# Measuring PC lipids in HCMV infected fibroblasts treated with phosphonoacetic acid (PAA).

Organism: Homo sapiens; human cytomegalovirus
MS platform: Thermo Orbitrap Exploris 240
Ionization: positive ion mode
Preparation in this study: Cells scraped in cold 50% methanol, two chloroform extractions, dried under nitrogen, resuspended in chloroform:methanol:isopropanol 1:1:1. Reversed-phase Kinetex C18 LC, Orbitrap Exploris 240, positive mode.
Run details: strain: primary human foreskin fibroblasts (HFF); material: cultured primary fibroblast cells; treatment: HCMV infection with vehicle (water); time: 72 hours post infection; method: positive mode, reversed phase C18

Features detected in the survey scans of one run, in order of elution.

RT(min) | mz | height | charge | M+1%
26.92 | 438.3787 | 2.5e5 | - | -
26.92 | 584.4725 | 2.0e5 | - | -
26.92 | 464.2924 | 1.2e5 | - | -
26.92 | 702.4576 | 9.6e4 | - | -
26.92 | 226.1591 | 9.1e4 | - | -
26.94 | 640.2978 | 9.5e4 | - | -
26.94 | 730.5672 | 8.0e4 | - | -
26.95 | 353.2662 | 3.2e5 | - | -
26.95 | 496.4206 | 2.9e5 | - | -
26.95 | 560.8711 | 2.0e5 | - | -
26.95 | 420.3319 | 1.2e5 | - | -
26.95 | 628.8584 | 1.1e5 | - | -
26.95 | 642.5149 | 8.6e4 | - | -
26.97 | 452.3944 | 2.1e5 | - | -
26.97 | 908.2586 | 8.9e4 | - | -
26.99 | 628.1945 | 2.1e5 | 1 | 47
26.99 | 492.1659 | 1.4e5 | - | -
26.99 | 288.9219 | 1.1e5 | - | -
26.99 | 220.1776 | 9.7e4 | - | -
26.99 | 283.2250 | 8.1e4 | - | -
27.00 | 289.2096 | 1.2e5 | - | -
27.02 | 686.2013 | 1.8e5 | 1 | 56
27.02 | 492.8838 | 1.7e5 | - | -
27.02 | 476.9068 | 1.1e5 | - | -
27.02 | 270.2792 | 1.1e5 | - | -
27.03 | 278.2454 | 6.3e5 | 1 | 19
27.03 | 511.5196 | 2.5e5 | 1 | 48
27.03 | 313.2736 | 1.7e5 | - | -
27.05 | 457.4362 | 3.3e5 | - | -
27.05 | 790.5593 | 1.4e5 | - | -
27.05 | 335.2216 | 1.4e5 | - | -
27.05 | 428.3846 | 1.2e5 | - | -
27.05 | 407.3324 | 1.2e5 | - | -
27.05 | 751.5621 | 1.0e5 | - | -
27.05 | 510.4362 | 9.0e4 | - | -
27.08 | 321.3152 | 1.3e5 | - | -
27.08 | 539.5506 | 1.2e5 | - | -
27.08 | 700.2533 | 8.9e4 | - | -
27.10 | 384.3473 | 6.7e5 | 1 | 33
27.10 | 471.4518 | 4.0e5 | - | -
27.10 | 472.4553 | 2.5e5 | - | -
27.10 | 419.3158 | 7.7e4 | - | -
27.11 | 485.4675 | 6.5e5 | 1 | 44
27.11 | 406.3293 | 4.8e5 | - | -
27.11 | 443.4207 | 4.7e5 | 1 | 32
27.11 | 878.5780 | 2.8e5 | - | -
27.11 | 357.3839 | 8.5e4 | - | -
27.13 | 256.0460 | 1.9e5 | - | -
27.13 | 206.1903 | 8.3e4 | - | -
27.15 | 702.2133 | 2.4e5 | - | -
27.15 | 279.0933 | 1.7e5 | - | -
27.16 | 343.3685 | 1.1e5 | - | -
27.16 | 201.2042 | 1.1e5 | - | -
27.16 | 352.8976 | 9.8e4 | - | -
27.16 | 345.3000 | 9.8e4 | - | -
27.18 | 283.2630 | 3.3e5 | - | -
27.19 | 282.2216 | 3.3e5 | - | -
27.19 | 483.3468 | 3.2e5 | 1 | 36
27.19 | 564.4257 | 1.5e5 | - | -
27.19 | 624.2360 | 1.4e5 | - | -
27.19 | 567.5822 | 1.4e5 | - | -
27.21 | 367.2820 | 1.1e5 | - | -
27.23 | 306.2767 | 6.9e5 | - | -
27.23 | 236.1726 | 1.2e5 | - | -
27.24 | 381.2976 | 4.5e5 | 1 | 25
27.24 | 906.5721 | 3.5e5 | 1 | 61
27.26 | 685.2032 | 2.5e5 | - | -
27.26 | 532.4357 | 2.1e5 | - | -
27.27 | 424.8967 | 2.1e5 | - | -
27.32 | 544.4354 | 1.8e5 | - | -
27.32 | 230.2115 | 1.2e5 | - | -
27.34 | 610.1839 | 2.2e5 | - | -
27.34 | 210.2046 | 1.8e5 | - | -
27.35 | 546.4150 | 2.9e5 | - | -
27.39 | 532.3993 | 3.8e5 | - | -
27.40 | 212.2009 | 3.0e5 | - | -
27.40 | 439.4619 | 2.7e5 | - | -
27.40 | 425.4465 | 2.6e5 | - | -
27.42 | 592.4572 | 2.9e5 | - | -
27.43 | 394.2933 | 9.0e5 | - | -
27.45 | 436.3420 | 6.2e5 | - | -
27.45 | 458.4201 | 4.5e5 | - | -
27.45 | 520.3993 | 3.5e5 | - | -
27.45 | 578.4412 | 2.8e5 | - | -
27.45 | 408.3105 | 2.3e5 | - | -
27.47 | 490.3890 | 7.2e5 | - | -
27.47 | 200.2009 | 4.2e5 | - | -
27.47 | 532.4358 | 4.1e5 | - | -
27.48 | 549.2407 | 5.3e5 | - | -
27.48 | 472.4361 | 4.3e5 | - | -
27.48 | 492.8836 | 2.3e5 | - | -
27.50 | 507.3871 | 6.4e5 | - | -
27.50 | 430.3891 | 5.0e5 | - | -
27.50 | 783.5742 | 4.2e5 | - | -
27.50 | 564.4252 | 3.3e5 | - | -
27.51 | 422.3265 | 3.6e5 | - | -
27.53 | 431.2377 | 5.4e5 | - | -
27.56 | 209.2012 | 8.2e5 | - | -
27.56 | 296.2154 | 5.9e5 | - | -
27.56 | 312.3261 | 5.0e5 | - | -
27.56 | 216.1958 | 2.4e5 | - | -
27.58 | 430.9135 | 3.5e5 | - | -
27.58 | 506.4201 | 2.9e5 | - | -
27.58 | 214.2166 | 1.9e5 | - | -
27.59 | 360.3237 | 3.2e5 | - | -
27.59 | 548.3857 | 2.5e5 | - | -
27.59 | 228.2322 | 1.3e5 | - | -
27.61 | 562.4017 | 2.6e5 | - | -
27.61 | 317.2410 | 2.4e5 | - | -
27.61 | 702.8631 | 1.2e5 | - | -
27.61 | 520.3995 | 1.1e5 | - | -
27.61 | 230.2114 | 9.7e4 | - | -
27.63 | 439.4621 | 1.6e5 | - | -
27.64 | 1170.7459 | 2.0e5 | - | -
27.64 | 556.2548 | 2.0e5 | 1 | 53
27.64 | 282.2216 | 1.1e5 | - | -
27.64 | 221.1172 | 8.4e4 | - | -
27.66 | 560.8711 | 1.3e5 | - | -
27.66 | 352.8979 | 1.1e5 | - | -
27.66 | 700.2536 | 1.1e5 | - | -
27.66 | 497.3815 | 9.5e4 | - | -
27.66 | 205.0859 | 8.2e4 | - | -
27.66 | 289.2097 | 8.0e4 | - | -
27.67 | 367.2631 | 2.4e5 | - | -
27.67 | 297.2187 | 1.1e5 | - | -
27.67 | 279.0932 | 1.1e5 | - | -
27.67 | 206.1903 | 7.7e4 | - | -
27.69 | 219.1743 | 2.4e5 | - | -
27.71 | 425.4464 | 1.4e5 | - | -
27.71 | 388.3552 | 1.2e5 | - | -
27.71 | 760.5848 | 1.1e5 | - | -
27.71 | 244.2270 | 8.1e4 | - | -
27.72 | 453.4777 | 3.7e5 | 1 | 31
27.72 | 467.4936 | 3.4e5 | 1 | 39
27.72 | 420.3189 | 1.1e5 | - | -
27.72 | 515.8909 | 9.1e4 | - | -
27.72 | 663.4536 | 7.9e4 | - | -
27.74 | 520.4359 | 2.1e5 | - | -
27.74 | 339.2876 | 1.4e5 | - | -
27.74 | 201.2043 | 9.9e4 | - | -
27.75 | 278.2454 | 8.9e4 | - | -
27.75 | 274.2741 | 8.3e4 | - | -
27.77 | 419.3156 | 3.0e5 | - | -
27.77 | 423.3256 | 2.2e5 | 1 | 43
27.77 | 362.9263 | 1.9e5 | - | -
27.77 | 624.8467 | 8.8e4 | - | -
27.79 | 338.2842 | 4.9e5 | - | -
27.79 | 424.8968 | 2.4e5 | - | -
27.79 | 441.2976 | 1.4e5 | - | -
27.79 | 628.8585 | 1.1e5 | - | -
27.79 | 488.8722 | 8.0e4 | - | -
27.79 | 306.2766 | 7.2e4 | - | -
27.79 | 431.2484 | 7.2e4 | - | -
27.80 | 294.9387 | 1.9e5 | - | -
27.80 | 566.8883 | 1.2e5 | - | -
27.80 | 1004.6818 | 8.8e4 | - | -
27.82 | 962.6346 | 4.0e5 | 1 | 69
27.82 | 983.5653 | 1.0e5 | 1 | 84
27.82 | 1005.6860 | 9.1e4 | - | -
27.82 | 1046.7304 | 7.1e4 | - | -
27.87 | 513.8423 | 2.7e5 | - | -
27.87 | 481.8891 | 1.0e5 | - | -
27.87 | 467.8368 | 8.2e4 | - | -
27.90 | 463.4259 | 1.3e5 | - | -
27.98 | 470.8114 | 9.6e4 | - | -
28.00 | 379.0139 | 1.3e5 | - | -
28.05 | 350.9823 | 1.0e5 | - | -
28.16 | 663.4536 | 7.4e4 | 1 | 31
28.29 | 350.9824 | 9.2e5 | - | -
28.29 | 379.0138 | 8.4e5 | - | -
28.29 | 485.8113 | 6.4e5 | 1 | 16
28.29 | 453.7849 | 5.9e5 | 1 | 12
28.29 | 511.8472 | 4.4e5 | 1 | 15
28.29 | 471.7957 | 3.2e5 | 1 | 13
28.29 | 393.0658 | 3.0e5 | - | -
28.29 | 322.9511 | 2.3e5 | - | -
28.29 | 467.8370 | 2.1e5 | 1 | 12
28.29 | 365.0344 | 2.0e5 | - | -
28.29 | 262.0502 | 1.8e5 | - | -
28.29 | 220.0392 | 1.4e5 | - | -
28.29 | 483.8159 | 1.2e5 | - | -
28.29 | 201.9928 | 1.0e5 | - | -
28.29 | 488.8221 | 9.5e4 | - | -
28.29 | 570.7128 | 8.8e4 | - | -
28.29 | 481.8170 | 7.9e4 | - | -
28.29 | 503.8221 | 7.8e4 | - | -
28.29 | 439.8058 | 7.6e4 | - | -
28.29 | 509.8491 | 7.4e4 | - | -
28.29 | 294.1489 | 7.4e4 | - | -
28.42 | 350.9824 | 5.6e5 | - | -
28.42 | 379.0138 | 4.1e5 | - | -
28.42 | 471.7954 | 2.7e5 | - | -
28.42 | 262.0503 | 1.0e5 | - | -
28.42 | 330.8445 | 9.6e4 | - | -
28.42 | 220.0392 | 7.1e4 | - | -
28.50 | 513.8424 | 2.8e5 | - | -
28.50 | 453.7850 | 1.0e5 | - | -
28.57 | 513.8425 | 2.3e5 | - | -
28.57 | 485.8112 | 1.2e5 | - | -
28.57 | 350.9823 | 1.1e5 | - | -
28.57 | 379.0139 | 9.4e4 | - | -
28.89 | 350.9825 | 9.2e5 | - | -
28.89 | 471.7958 | 8.0e5 | - | -
28.89 | 481.8892 | 2.7e5 | - | -
28.89 | 262.0502 | 1.5e5 | - | -
28.89 | 220.0393 | 1.5e5 | - | -
28.89 | 330.8447 | 1.1e5 | - | -
28.98 | 284.2947 | 3.1e5 | 1 | 19
28.98 | 338.3418 | 1.4e5 | 1 | 21
28.98 | 366.3730 | 7.4e4 | 1 | 22
29.12 | 513.8423 | 1.0e5 | - | -
29.12 | 485.8112 | 9.6e4 | - | -
29.12 | 471.7957 | 8.5e4 | - | -
29.30 | 513.8423 | 2.6e5 | - | -
29.30 | 379.0138 | 1.0e5 | - | -
29.37 | 513.8425 | 6.7e5 | - | -
29.37 | 350.9825 | 3.3e5 | - | -
29.37 | 485.8113 | 2.9e5 | - | -
29.37 | 470.8115 | 2.7e5 | - | -
29.37 | 379.0138 | 2.1e5 | - | -
29.37 | 511.8471 | 1.4e5 | - | -
29.37 | 322.9511 | 1.2e5 | - | -
29.37 | 330.8447 | 9.3e4 | - | -
29.63 | 513.8425 | 8.0e5 | - | -
29.63 | 485.8112 | 5.0e5 | - | -
29.63 | 467.8370 | 4.1e5 | - | -
29.63 | 439.8058 | 3.0e5 | 1 | 8
29.63 | 350.9824 | 2.8e5 | - | -
29.63 | 453.7848 | 2.7e5 | - | -
29.63 | 379.0138 | 2.1e5 | - | -
29.63 | 330.8445 | 8.2e4 | - | -
29.74 | 513.8424 | 6.2e5 | - | -
29.74 | 350.9824 | 2.9e5 | 1 | 9
29.74 | 471.7956 | 2.4e5 | - | -
29.74 | 470.8115 | 2.1e5 | - | -
29.74 | 453.8578 | 1.4e5 | - | -
29.74 | 439.8057 | 1.4e5 | - | -
29.74 | 322.9511 | 1.1e5 | - | -
29.74 | 481.8891 | 1.1e5 | - | -
29.74 | 507.7931 | 8.5e4 | - | -
29.74 | 408.7873 | 8.4e4 | - | -
29.74 | 393.0657 | 8.2e4 | - | -
29.74 | 365.0344 | 7.6e4 | - | -
29.74 | 503.8219 | 7.5e4 | - | -
29.89 | 379.0138 | 1.2e5 | - | -
29.90 | 513.8424 | 3.8e5 | - | -
29.90 | 485.8112 | 2.1e5 | - | -
29.90 | 350.9824 | 2.0e5 | - | -
29.94 | 481.8892 | 7.8e4 | - | -
